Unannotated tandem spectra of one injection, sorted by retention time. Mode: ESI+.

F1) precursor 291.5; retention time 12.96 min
57.1 (123);
66.1 (40);
67.1 (96);
69.1 (100);
81.2 (122);
93.2 (206);
95.2 (245);
107.2 (198);
109.2 (140);
115.9 (40);
116.1 (47);
121.2 (142);
123.2 (105);
129.1 (45);
129.9 (45);
135.3 (93);
146.8 (80);
149.3 (118);
181.8 (45);
245.5 (113);
251.3 (146);
262.3 (40);
263.5 (335);
285.2 (47);
291.5 (100);
291.5 (1000)

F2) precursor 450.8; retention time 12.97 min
71.2 (34);
83.2 (41);
89.1 (62);
105.2 (32);
125.2 (47);
133.2 (36);
173.3 (60);
173.5 (63);
183.3 (33);
201.3 (61);
203.3 (42);
215.3 (1000);
216.3 (89);
243.4 (344);
289.5 (184);
321.5 (58);
433.7 (22);
450.7 (78);
450.8 (86)

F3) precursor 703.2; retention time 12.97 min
87.1 (92);
89.1 (1000);
90.2 (50);
95.2 (25);
130.2 (21);
131.2 (35);
133.2 (921);
134.2 (37);
173.5 (207);
175.3 (28);
177.3 (318);
184.8 (21);
221.4 (64);
265.4 (25);
283.5 (42);
415.7 (25);
459.7 (35);
503.8 (705);
504.8 (230);
686.2 (50);
687.2 (38);
703.2 (537);
703.3 (40)

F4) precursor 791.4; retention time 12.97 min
87.1 (100);
89.1 (782);
90.2 (91);
123.2 (69);
133.2 (1000);
134.2 (170);
146.8 (95);
146.9 (82);
161.6 (51);
173.5 (80);
177.3 (349);
178.3 (93);
197.0 (59);
221.4 (58);
227.3 (55);
306.0 (58);
318.9 (63);
375.2 (60);
379.2 (56);
392.1 (59);
398.6 (60);
424.7 (61);
426.4 (58);
499.4 (63);
590.1 (62);
591.9 (182);
592.9 (532);
594.0 (197)

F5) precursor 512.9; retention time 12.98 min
71.2 (151);
73.1 (48);
85.2 (132);
89.1 (1000);
90.2 (40);
130.2 (81);
133.2 (780);
134.2 (43);
173.5 (44);
177.3 (247);
221.4 (51);
257.5 (102);
283.5 (46);
301.6 (63);
327.5 (436);
328.5 (87);
407.7 (24);
495.9 (620);
496.9 (312);
512.9 (228);
513.0 (70)

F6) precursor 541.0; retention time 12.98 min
81.2 (72);
87.1 (84);
89.1 (858);
95.2 (89);
109.2 (107);
119.2 (62);
133.2 (822);
135.3 (59);
173.5 (236);
177.3 (153);
197.4 (67);
255.5 (218);
256.5 (58);
283.5 (72);
298.2 (36);
327.5 (1000);
328.5 (203);
499.8 (55);
500.8 (39);
505.8 (73);
505.9 (56);
523.9 (58);
540.8 (42);
540.9 (102);
540.9 (45);
541.0 (143);
541.1 (43)

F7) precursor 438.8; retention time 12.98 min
71.2 (54);
85.2 (50);
89.1 (566);
130.2 (21);
133.2 (487);
134.2 (20);
151.2 (50);
163.2 (29);
177.3 (95);
195.3 (42);
239.4 (1000);
240.4 (82);
379.7 (42);
421.8 (188);
422.8 (47);
438.7 (21);
438.9 (63)

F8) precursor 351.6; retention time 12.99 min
69.1 (75);
71.2 (95);
81.2 (58);
89.1 (118);
109.2 (65);
151.2 (180);
152.3 (86);
173.5 (64);
221.4 (62);
235.4 (233);
249.4 (192);
291.5 (473);
292.5 (67);
319.5 (1000);
320.5 (192);
334.6 (135)

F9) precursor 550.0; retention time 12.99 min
81.2 (171);
87.1 (134);
93.2 (104);
95.2 (158);
109.2 (116);
115.2 (155);
117.2 (397);
121.2 (137);
123.2 (123);
133.2 (163);
135.3 (127);
149.3 (96);
152.1 (61);
163.2 (100);
173.5 (443);
175.3 (279);
233.4 (226);
235.0 (61);
489.8 (60);
497.8 (68);
501.8 (94);
501.8 (98);
509.8 (206);
515.8 (75);
533.9 (62);
549.8 (108);
549.9 (1000);
549.9 (403)

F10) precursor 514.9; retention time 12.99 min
71.2 (252);
83.2 (191);
85.2 (204);
89.1 (1000);
90.2 (241);
95.2 (244);
109.2 (347);
121.2 (285);
133.2 (515);
133.2 (291);
134.2 (287);
135.3 (212);
137.2 (174);
177.3 (166);
328.5 (255);
329.5 (348);
415.7 (176);
429.8 (142);
465.8 (203);
479.8 (161);
497.8 (161);
497.8 (168);
497.9 (612);
514.8 (287);
514.8 (224);
514.9 (135);
514.9 (221);
515.0 (175)

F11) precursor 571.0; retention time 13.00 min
87.1 (42);
89.1 (818);
90.2 (36);
130.2 (69);
133.2 (774);
134.2 (59);
173.5 (48);
177.3 (260);
178.3 (21);
221.4 (43);
239.4 (21);
283.5 (50);
327.5 (46);
371.6 (1000);
372.6 (209);
554.0 (65);
555.0 (36);
571.0 (255)

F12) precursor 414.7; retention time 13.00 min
85.1 (363);
95.2 (381);
109.2 (338);
111.2 (407);
123.2 (347);
143.2 (566);
149.3 (665);
157.2 (422);
173.5 (331);
175.3 (734);
205.4 (926);
214.4 (593);
223.4 (571);
347.6 (375);
364.7 (99);
365.6 (488);
373.6 (1000);
379.7 (132);
383.7 (203);
397.7 (434);
398.7 (106);
414.7 (138);
414.7 (119)

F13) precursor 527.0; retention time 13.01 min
71.2 (47);
81.2 (48);
89.1 (1000);
90.2 (192);
95.2 (54);
109.2 (55);
121.2 (50);
130.2 (51);
133.2 (992);
134.2 (271);
146.9 (22);
177.3 (227);
178.3 (102);
283.5 (52);
327.5 (751);
328.5 (937);
329.5 (191);
429.7 (37);
461.8 (50);
479.8 (48);
487.7 (22);
493.8 (22);
510.9 (67);
511.9 (36)

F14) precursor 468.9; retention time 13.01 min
71.2 (200);
73.1 (36);
85.2 (159);
89.1 (1000);
90.2 (34);
97.2 (33);
117.2 (31);
130.2 (97);
133.2 (642);
177.3 (235);
195.3 (41);
239.4 (48);
257.5 (123);
283.5 (432);
284.5 (60);
301.6 (50);
407.7 (24);
451.8 (862);
452.8 (238);
468.9 (99)

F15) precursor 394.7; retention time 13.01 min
71.2 (72);
81.2 (20);
85.2 (51);
89.1 (561);
107.2 (43);
109.2 (23);
133.2 (319);
151.2 (63);
173.5 (31);
177.3 (67);
195.3 (1000);
196.3 (71);
363.6 (24);
377.7 (177);
378.7 (39);
394.7 (105)

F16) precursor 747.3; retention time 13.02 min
87.1 (104);
89.1 (1000);
90.2 (41);
130.2 (40);
131.2 (50);
133.2 (855);
134.2 (61);
175.3 (38);
177.3 (246);
178.3 (30);
221.4 (65);
265.4 (25);
283.5 (28);
309.5 (49);
327.5 (31);
353.6 (26);
503.8 (38);
547.9 (654);
548.9 (247);
730.3 (21);
747.3 (489)

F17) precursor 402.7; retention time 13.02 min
81.2 (191);
95.2 (234);
109.2 (344);
123.2 (138);
135.3 (109);
275.5 (174);
285.5 (116);
293.5 (219);
303.5 (398);
307.6 (452);
321.6 (1000);
322.6 (193);
335.6 (143);
353.6 (778);
354.6 (190);
371.6 (233);
372.7 (44);
385.7 (123);
402.7 (43)

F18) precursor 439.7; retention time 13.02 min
71.2 (34);
81.2 (56);
83.2 (35);
89.1 (440);
90.2 (84);
95.2 (61);
109.2 (63);
121.2 (45);
123.2 (32);
133.2 (355);
134.2 (97);
151.2 (33);
173.5 (70);
177.3 (64);
239.4 (554);
240.4 (405);
379.7 (200);
380.7 (31);
389.7 (18);
391.7 (22);
422.8 (46);
439.7 (89);
439.7 (1000);
439.9 (44)

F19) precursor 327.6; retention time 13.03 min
67.1 (26);
69.1 (30);
71.1 (1000);
72.1 (572);
81.2 (43);
86.1 (44);
89.2 (465);
95.2 (44);
109.2 (34);
146.8 (21);
158.3 (36);
282.6 (359);
283.6 (48);
299.6 (64);
327.5 (75);
327.6 (26);
327.6 (97);
327.7 (124)

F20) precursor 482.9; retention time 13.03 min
89.1 (611);
90.2 (25);
130.2 (56);
133.2 (489);
134.2 (30);
173.5 (24);
177.3 (155);
195.3 (47);
239.4 (43);
283.5 (1000);
284.5 (150);
465.8 (55);
482.9 (54)

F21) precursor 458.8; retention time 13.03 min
81.2 (141);
95.2 (182);
109.2 (188);
115.2 (69);
121.2 (164);
147.3 (117);
165.3 (141);
173.5 (181);
207.3 (127);
313.6 (137);
331.6 (340);
349.6 (119);
359.6 (1000);
360.6 (223);
363.6 (172);
373.7 (68);
377.6 (648);
378.6 (169);
391.7 (823);
391.7 (51);
392.7 (218);
409.7 (354);
410.7 (108);
423.7 (187);
427.7 (119);
441.8 (99);
458.8 (56);
458.9 (64)

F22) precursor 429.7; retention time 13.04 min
81.2 (15);
83.2 (14);
95.2 (21);
109.2 (21);
123.2 (14);
133.2 (14);
141.2 (18);
303.5 (37);
313.5 (24);
331.6 (83);
335.6 (21);
349.6 (21);
363.6 (156);
363.6 (15);
379.6 (16);
381.6 (55);
381.7 (8);
389.7 (8);
395.7 (8);
399.7 (54);
411.7 (42);
412.7 (12);
413.7 (10);
429.7 (10);
429.7 (141);
429.7 (1000)

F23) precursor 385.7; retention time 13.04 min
67.1 (69);
69.1 (57);
81.2 (151);
95.2 (194);
97.2 (56);
109.2 (160);
121.2 (89);
123.2 (127);
135.3 (78);
275.5 (79);
293.5 (87);
303.5 (211);
307.6 (121);
321.6 (466);
322.6 (101);
353.6 (111);
385.7 (1000);
385.7 (22)

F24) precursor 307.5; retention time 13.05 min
67.1 (384);
69.1 (508);
81.2 (644);
83.2 (360);
93.2 (246);
95.2 (771);
97.2 (241);
107.2 (321);
109.2 (596);
121.2 (298);
123.2 (361);
125.2 (304);
135.3 (307);
173.5 (224);
185.1 (77);
307.5 (1000);
307.6 (325)

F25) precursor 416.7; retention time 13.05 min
109.2 (259);
111.2 (265);
129.2 (296);
135.3 (234);
143.2 (237);
201.3 (674);
203.3 (267);
277.5 (575);
287.5 (368);
305.5 (677);
309.5 (401);
319.5 (328);
337.6 (374);
341.6 (276);
377.6 (353);
387.7 (1000);
388.7 (185);
401.6 (324)

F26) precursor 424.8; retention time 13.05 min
71.2 (157);
72.2 (44);
85.2 (117);
86.2 (46);
89.1 (740);
90.2 (164);
130.2 (69);
133.2 (423);
134.2 (167);
151.2 (37);
177.3 (81);
178.3 (47);
195.3 (35);
239.4 (226);
240.4 (198);
258.5 (55);
364.7 (22);
408.7 (1000);
409.7 (135)

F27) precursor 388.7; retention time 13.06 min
81.2 (58);
95.2 (88);
109.2 (53);
121.2 (54);
135.3 (57);
237.5 (103);
261.5 (47);
279.5 (159);
289.5 (204);
307.5 (1000);
308.5 (200);
311.6 (46);
325.6 (621);
326.6 (121);
339.6 (286);
340.6 (68)

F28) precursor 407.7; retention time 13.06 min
69.1 (24);
71.2 (127);
73.1 (20);
83.2 (23);
85.2 (78);
89.1 (515);
97.2 (21);
133.2 (263);
149.2 (31);
151.2 (31);
177.3 (57);
195.3 (107);
215.3 (100);
216.3 (94);
239.4 (121);
245.4 (35);
246.4 (48);
363.7 (43);
407.7 (1000);
407.7 (34);
407.7 (56)

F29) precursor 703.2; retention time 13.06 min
87.1 (129);
89.1 (1000);
90.2 (187);
117.2 (22);
130.2 (85);
131.2 (50);
133.2 (973);
134.2 (199);
173.5 (29);
173.5 (50);
175.3 (20);
177.3 (290);
178.3 (72);
221.4 (57);
239.4 (25);
283.5 (37);
416.7 (21);
503.8 (313);
504.8 (559);
505.8 (142)

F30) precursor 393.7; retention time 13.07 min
69.1 (13);
71.2 (42);
81.2 (17);
85.2 (23);
89.1 (186);
95.2 (26);
103.1 (9);
107.2 (13);
109.2 (21);
123.2 (15);
133.2 (113);
151.2 (22);
173.5 (18);
177.3 (27);
195.3 (357);
343.6 (13);
361.6 (14);
363.7 (52);
375.7 (11);
377.7 (68);
393.7 (1000);
393.7 (53);
393.7 (7)

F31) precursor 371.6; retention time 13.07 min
67.1 (206);
81.2 (298);
95.2 (403);
109.2 (345);
121.2 (242);
135.3 (226);
141.2 (185);
279.5 (258);
289.5 (492);
303.5 (281);
305.5 (224);
307.5 (1000);
321.6 (653);
323.6 (201);
325.6 (475);
371.6 (214)

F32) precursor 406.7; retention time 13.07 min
71.2 (101);
83.2 (70);
85.2 (42);
89.1 (284);
111.2 (56);
133.2 (128);
139.2 (34);
157.2 (33);
189.3 (83);
201.3 (64);
215.3 (1000);
216.3 (86);
239.4 (70);
245.4 (417);
246.4 (47);
277.4 (76)

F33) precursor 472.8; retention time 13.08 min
81.2 (185);
83.2 (111);
95.2 (229);
107.2 (115);
109.2 (342);
121.2 (169);
123.2 (149);
133.2 (172);
135.3 (145);
149.3 (144);
345.6 (420);
346.6 (122);
355.6 (173);
359.7 (88);
363.6 (139);
373.6 (887);
374.6 (264);
377.7 (123);
387.7 (129);
391.7 (1000);
392.7 (265);
405.7 (992);
406.7 (210);
423.7 (667);
424.7 (219);
437.8 (154);
455.8 (132);
472.7 (184)

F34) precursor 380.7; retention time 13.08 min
71.2 (277);
73.1 (31);
85.2 (177);
89.1 (1000);
90.2 (34);
97.2 (29);
107.2 (55);
130.2 (100);
133.2 (472);
134.2 (25);
151.2 (74);
173.5 (26);
177.3 (121);
195.3 (545);
196.3 (41);
257.5 (50);
363.7 (959);
364.7 (223)

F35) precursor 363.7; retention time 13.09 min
69.1 (25);
71.2 (243);
73.1 (30);
85.2 (181);
89.1 (1000);
90.2 (38);
97.2 (38);
107.2 (37);
130.2 (23);
133.2 (381);
151.2 (77);
173.5 (30);
177.3 (79);
195.3 (331);
196.3 (28);
345.6 (26);
363.7 (169)

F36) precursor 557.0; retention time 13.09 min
85.2 (42);
87.1 (44);
89.1 (1000);
90.2 (45);
109.2 (38);
130.2 (40);
133.2 (885);
134.2 (46);
177.3 (281);
178.3 (36);
221.4 (41);
239.4 (32);
283.5 (50);
327.5 (53);
371.6 (896);
372.6 (205);
489.8 (21);
540.0 (113);
541.0 (79);
556.9 (60);
557.0 (230)

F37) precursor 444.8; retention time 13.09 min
81.2 (64);
95.2 (98);
109.2 (64);
123.2 (125);
187.3 (69);
261.5 (66);
303.5 (333);
317.6 (169);
321.6 (80);
335.6 (216);
345.6 (1000);
346.6 (213);
349.6 (67);
349.7 (27);
363.6 (155);
377.6 (809);
378.6 (139);
395.7 (177);
396.7 (28);
409.7 (141);
413.7 (112);
427.7 (47);
444.7 (30);
444.8 (84)

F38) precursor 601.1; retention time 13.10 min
87.1 (84);
89.1 (1000);
90.2 (42);
95.2 (33);
101.2 (32);
107.2 (43);
130.2 (42);
133.2 (927);
134.2 (50);
173.5 (165);
173.6 (34);
177.3 (279);
221.4 (48);
264.9 (22);
283.5 (40);
327.5 (64);
371.6 (53);
415.7 (927);
416.7 (195);
560.1 (40);
561.1 (26);
584.0 (102);
585.0 (44);
600.9 (44);
601.0 (28);
601.1 (452)

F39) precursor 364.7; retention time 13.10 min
71.2 (224);
72.2 (76);
85.2 (146);
89.1 (1000);
90.2 (190);
95.2 (60);
107.2 (67);
109.2 (59);
133.2 (293);
134.2 (117);
151.2 (240);
177.3 (59);
185.3 (542);
195.3 (233);
196.3 (128);
333.6 (79);
364.7 (172);
364.7 (28)

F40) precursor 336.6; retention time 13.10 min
69.1 (20);
71.2 (295);
73.1 (23);
85.2 (216);
89.1 (1000);
90.2 (27);
107.2 (41);
130.2 (110);
133.2 (294);
151.2 (840);
152.3 (36);
257.5 (37);
319.6 (433);
320.6 (71)

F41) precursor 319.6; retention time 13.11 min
71.2 (331);
73.1 (22);
85.2 (189);
89.1 (1000);
90.2 (25);
107.2 (42);
130.2 (24);
133.2 (223);
151.2 (439);
279.4 (22);
319.6 (23)

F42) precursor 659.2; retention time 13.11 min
87.1 (71);
89.1 (1000);
90.2 (38);
131.2 (35);
133.2 (960);
134.2 (52);
175.3 (25);
177.3 (296);
178.3 (25);
221.4 (71);
265.4 (34);
283.5 (24);
309.5 (24);
327.5 (20);
371.6 (34);
415.7 (34);
459.7 (906);
460.7 (221);
642.1 (21);
659.2 (465)

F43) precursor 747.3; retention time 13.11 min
87.1 (124);
89.1 (981);
90.2 (32);
130.2 (103);
131.2 (44);
133.2 (1000);
134.2 (61);
173.5 (56);
175.3 (32);
177.3 (308);
178.3 (31);
221.4 (74);
283.5 (46);
309.5 (27);
327.5 (38);
353.6 (34);
415.7 (26);
459.7 (26);
503.8 (38);
547.9 (634);
548.9 (240);
730.3 (27);
731.3 (21);
747.3 (532)

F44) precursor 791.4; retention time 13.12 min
87.1 (109);
89.1 (649);
130.2 (67);
131.2 (71);
133.2 (1000);
134.2 (74);
165.3 (40);
173.5 (203);
175.3 (40);
177.3 (288);
209.3 (40);
215.0 (33);
221.4 (118);
223.9 (33);
239.2 (32);
283.5 (44);
283.6 (35);
341.6 (46);
353.6 (40);
410.3 (38);
455.0 (34);
456.9 (41);
468.0 (35);
591.9 (653);
593.0 (336);
621.7 (40);
775.3 (41);
791.4 (593)

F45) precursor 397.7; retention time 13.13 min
69.1 (27);
81.2 (37);
83.2 (35);
95.2 (57);
107.2 (36);
109.2 (46);
121.2 (34);
123.2 (31);
135.3 (30);
141.2 (33);
149.2 (1000);
173.5 (44);
296.4 (87);
333.6 (27);
347.6 (38);
357.6 (76);
397.6 (54);
397.7 (29);
397.9 (104)

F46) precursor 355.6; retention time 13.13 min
69.1 (121);
81.2 (148);
83.2 (153);
93.2 (115);
95.2 (202);
109.2 (129);
113.2 (75);
121.2 (131);
147.3 (110);
149.3 (126);
277.5 (159);
305.5 (1000);
306.6 (220);
309.2 (89);
323.6 (271);
341.6 (118);
355.6 (110);
355.6 (819)

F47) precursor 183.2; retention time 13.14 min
54.8 (38);
57.0 (193);
60.0 (225);
68.3 (37);
73.0 (87);
77.2 (39);
84.1 (39);
91.0 (50);
101.1 (177);
114.1 (1000);
119.1 (660);
123.1 (39);
129.1 (58);
132.1 (136);
142.1 (63);
142.1 (584);
155.1 (205);
158.9 (40);
158.9 (38);
173.5 (54);
173.5 (125);
173.5 (328);
173.6 (102);
183.3 (68);
183.4 (41)

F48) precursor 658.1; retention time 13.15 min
87.1 (75);
89.1 (919);
130.2 (81);
131.2 (42);
133.2 (986);
173.5 (45);
175.3 (24);
177.3 (301);
221.4 (57);
239.4 (22);
265.4 (22);
283.5 (30);
309.5 (21);
327.5 (25);
371.6 (40);
415.7 (45);
459.7 (1000);
642.1 (41)

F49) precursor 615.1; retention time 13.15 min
87.1 (55);
89.1 (956);
90.2 (33);
130.2 (76);
131.2 (33);
133.2 (956);
134.2 (66);
173.5 (62);
177.3 (275);
178.3 (25);
221.4 (63);
239.4 (22);
283.5 (26);
327.5 (55);
371.6 (52);
415.7 (1000);
416.7 (181);
598.1 (32);
615.1 (413)

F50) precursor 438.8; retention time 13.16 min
71.2 (48);
85.2 (31);
89.1 (542);
117.2 (30);
130.2 (52);
133.2 (467);
134.2 (22);
151.2 (48);
177.3 (90);
195.3 (46);
239.4 (1000);
240.4 (85);
421.8 (174);
422.8 (37)

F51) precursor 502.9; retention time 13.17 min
81.2 (556);
95.2 (605);
97.2 (537);
109.2 (591);
119.2 (433);
121.2 (571);
125.2 (435);
133.2 (437);
151.2 (1000);
183.3 (608);
203.3 (418);
211.3 (420);
215.3 (583);
221.4 (562);
229.4 (455);
253.4 (522);
437.8 (236);
463.7 (272)

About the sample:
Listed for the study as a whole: Synechococcus, environmental samples
Instrument: Orbitrap ID-X
Study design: Interlaboratory comparison of LC-MS analysis of marine dissolved organic matter and algal extracts. Samples include algal extracts (A), a mixture (M), and dilutions/mixtures thereof, with blanks and QC mixes measured in triplicate in positive mode.
Extract: PPL solid-phase extraction
Material: marine dissolved organic matter
Method: Orbitrap ID-X, positive mode, MS2
Data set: DOM Interlab-LCMS 2021 - lab13
